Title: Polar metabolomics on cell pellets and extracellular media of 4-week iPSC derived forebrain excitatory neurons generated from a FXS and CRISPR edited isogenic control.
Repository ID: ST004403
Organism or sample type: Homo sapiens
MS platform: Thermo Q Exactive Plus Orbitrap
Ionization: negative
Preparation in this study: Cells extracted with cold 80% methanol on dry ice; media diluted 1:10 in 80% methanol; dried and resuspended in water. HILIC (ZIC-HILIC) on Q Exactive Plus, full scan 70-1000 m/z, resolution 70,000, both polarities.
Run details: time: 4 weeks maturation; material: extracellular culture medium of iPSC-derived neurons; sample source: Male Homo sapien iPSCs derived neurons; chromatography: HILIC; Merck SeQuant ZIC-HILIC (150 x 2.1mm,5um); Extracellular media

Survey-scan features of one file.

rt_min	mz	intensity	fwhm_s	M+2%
3.00	148.062	6.6e5	41	-
3.00	226.073	6.3e5	7	-
3.00	119.035	6.1e5	11	-
3.00	112.039	6.1e5	58	-
3.00	115.050	6.0e5	61	-
3.00	100.003	6.0e5	10	-
3.00	106.044	5.6e5	6	-
3.00	95.060	4.9e5	53	-
3.00	251.105	4.8e5	17	-
3.00	116.034	4.6e5	53	-
3.00	125.071	4.2e5	57	-
3.00	92.013	4.2e5	37	-
3.00	131.043	4.1e5	41	-
3.00	132.029	4.1e5	9	-
3.00	149.082	4.0e5	40	-
3.00	187.081	3.9e5	10	-
3.00	141.066	3.8e5	55	-
3.00	131.061	3.7e5	28	-
3.00	139.014	3.3e5	40	-
3.00	227.068	3.2e5	9	-
3.00	168.077	3.1e5	40	-
3.00	156.041	3.0e5	7	-
3.00	163.025	2.7e5	7	-
3.00	122.054	2.7e5	18	-
3.00	241.121	2.4e5	33	-
3.00	143.082	2.1e5	7	-
3.00	188.065	2.1e5	13	-
3.00	228.053	1.9e5	9	-
3.00	185.070	1.8e5	11	-
3.00	290.116	1.7e5	11	-
3.00	223.083	1.6e5	4	-
3.00	298.106	1.6e5	7	-
3.00	234.063	1.5e5	4	-
3.02	124.062	2.3e5	10	-
3.02	223.103	1.8e5	16	-
3.05	121.028	5.2e5	10	-
3.05	184.097	1.8e5	10	-
3.05	130.050	1.5e5	7	-
3.08	355.045	6.7e5	15	-
3.08	355.055	4.0e5	14	-
3.09	74.023	1.1e6	26	-
3.09	752.144	4.7e5	14	-
3.09	171.102	1.9e5	155	-
3.09	352.042	1.4e5	18	-
3.09	403.049	1.3e5	13	-
3.09	146.024	1.1e5	6	-
3.12	176.020	5.1e5	11	-
3.12	71.012	1.2e5	7	-
3.14	121.029	6.4e5	7	-
3.14	135.011	4.2e5	19	-
3.14	356.048	1.6e5	14	-
3.14	108.027	1.2e5	7	-
3.17	130.929	1.5e5	14	-
3.17	162.041	1.1e5	6	-
3.19	128.932	8.1e5	16	-
3.19	157.086	2.1e5	72	-
3.19	375.032	1.4e5	20	-
3.19	195.088	1.2e5	7	-
3.19	120.043	1.1e5	7	-
3.21	187.073	3.4e5	16	-
3.21	145.059	2.1e5	14	-
3.21	163.070	2.1e5	14	-
3.21	198.042	2.0e5	17	-
3.21	227.094	1.8e5	44	-
3.21	131.009	1.8e5	7	-
3.21	173.065	1.8e5	10	-
3.21	148.014	1.7e5	11	-
3.21	174.030	1.7e5	16	-
3.21	190.081	1.6e5	14	-
3.21	195.052	1.6e5	6	-
3.21	129.030	1.6e5	19	-
3.21	178.081	1.5e5	7	-
3.21	205.109	1.5e5	10	-
3.21	192.041	1.4e5	6	-
3.21	202.109	1.3e5	9	-
3.21	234.063	1.1e5	4	-
3.24	242.566	3.9e5	23	-
3.24	135.970	1.6e5	109	-
3.26	117.055	7.2e5	23	-
3.26	84.942	1.5e5	7	-
3.26	139.070	1.2e5	6	-
3.28	141.020	2.7e5	16	-
3.28	182.057	2.0e5	6	-
3.28	120.032	2.0e5	6	-
3.28	175.025	1.9e5	11	-
3.28	171.030	1.8e5	16	-
3.28	164.057	1.8e5	4	-
3.28	201.041	1.8e5	7	-
3.28	139.061	1.8e5	13	-
3.28	216.052	1.8e5	11	-
3.28	125.054	1.6e5	10	-
3.28	215.105	1.6e5	16	-
3.28	156.041	1.5e5	7	-
3.28	178.098	1.5e5	10	-
3.28	163.050	1.5e5	6	-
3.28	163.025	1.4e5	6	-
3.28	140.034	1.1e5	13	-
3.29	460.063	1.1e5	13	-
3.31	188.093	1.1e6	33	-
3.31	121.029	4.6e5	14	-
3.31	143.082	1.4e5	14	-
3.31	82.048	1.2e5	11	-
3.33	176.038	2.4e5	17	-
3.33	91.039	1.5e5	22	-
3.33	103.039	1.3e5	23	-
3.36	170.996	1.8e5	24	-
3.38	85.003	2.0e5	4	-
3.38	202.050	1.8e5	12	-
3.38	133.065	1.6e5	52	-
3.38	185.154	1.1e5	22	-
3.40	139.075	1.3e5	9	-
3.45	117.020	4.2e5	7	-
3.45	99.008	1.2e5	20	-
3.48	220.084	1.7e5	3	-
3.52	107.037	2.3e5	4	-
3.57	203.002	1.9e5	13	-
3.60	176.093	1.3e5	20	-
3.62	121.028	3.5e5	6	-
3.62	116.927	2.1e5	94	-
3.62	143.070	1.9e5	109	-
3.62	122.967	1.1e5	13	-
3.65	133.991	2.0e5	13	-
3.67	111.019	1.1e6	7	-
3.67	94.003	9.9e5	4	-
3.67	150.030	8.2e5	7	-
3.67	117.020	7.2e5	6	-
3.67	75.007	6.9e5	49	-
3.67	135.067	5.9e5	19	-
3.67	115.014	5.0e5	6	-
3.67	160.062	4.7e5	7	-
3.67	98.035	4.4e5	6	-
3.67	137.046	4.2e5	6	-
3.67	97.003	3.9e5	6	-
3.67	176.046	3.6e5	20	-
3.67	79.029	3.5e5	6	-
3.67	230.105	3.5e5	10	-
3.67	93.045	3.4e5	14	-
3.67	182.047	3.3e5	20	-
3.67	241.084	3.2e5	13	-
3.67	94.040	2.9e5	7	-
3.67	123.030	2.9e5	6	-
3.67	229.084	2.9e5	13	-
3.67	172.051	2.7e5	20	-
3.67	172.070	2.7e5	22	-
3.67	119.035	2.7e5	4	-
3.67	149.054	2.6e5	12	-
3.67	218.068	2.5e5	14	-
3.67	141.030	2.5e5	7	-
3.67	187.081	2.2e5	10	-
3.67	119.048	2.2e5	7	-
3.67	124.014	2.2e5	6	-
3.67	170.046	2.1e5	20	-
3.67	187.073	2.1e5	22	-
3.67	146.046	2.1e5	14	-
3.67	220.084	2.1e5	3	-
3.67	240.089	2.0e5	17	-
3.67	126.019	1.9e5	10	-
3.67	141.020	1.9e5	12	-
3.67	192.077	1.9e5	9	-
3.67	112.003	1.9e5	4	-
3.67	164.065	1.9e5	10	-
3.67	174.041	1.8e5	12	-
3.67	168.041	1.8e5	6	-
3.67	139.014	1.7e5	6	-
3.67	175.025	1.7e5	10	-
3.67	215.068	1.7e5	19	-
3.67	215.104	1.7e5	27	-
3.67	214.109	1.6e5	20	-
3.67	182.056	1.6e5	9	-
3.67	168.077	1.6e5	7	-
3.67	164.057	1.5e5	4	-
3.67	178.073	1.5e5	10	-
3.67	84.044	1.5e5	19	-
3.67	171.031	1.5e5	16	-
3.67	234.100	1.4e5	3	-
3.67	192.089	1.4e5	10	-
3.67	186.042	1.4e5	19	-
3.67	244.120	1.4e5	13	-
3.67	127.014	1.3e5	12	-
3.67	179.093	1.3e5	14	-
3.67	181.072	1.3e5	13	-
3.67	174.030	1.3e5	13	-
3.67	145.059	1.3e5	9	-
3.67	216.053	1.3e5	12	-
3.67	199.081	1.2e5	10	-
3.67	156.031	1.2e5	6	-
3.67	162.041	1.1e5	7	-
3.67	204.052	1.1e5	7	-
3.67	143.082	1.1e5	14	-
3.67	205.109	1.1e5	12	-
3.69	150.055	5.8e5	14	-
3.69	207.088	2.0e5	13	-
3.69	197.058	1.5e5	7	-
3.69	188.082	1.4e5	20	-
3.69	201.041	1.3e5	10	-
3.69	160.087	1.2e5	19	-
3.69	189.089	1.2e5	19	-
3.69	198.042	1.1e5	7	-
3.72	227.068	1.9e5	18	-
3.72	345.127	1.6e5	10	-
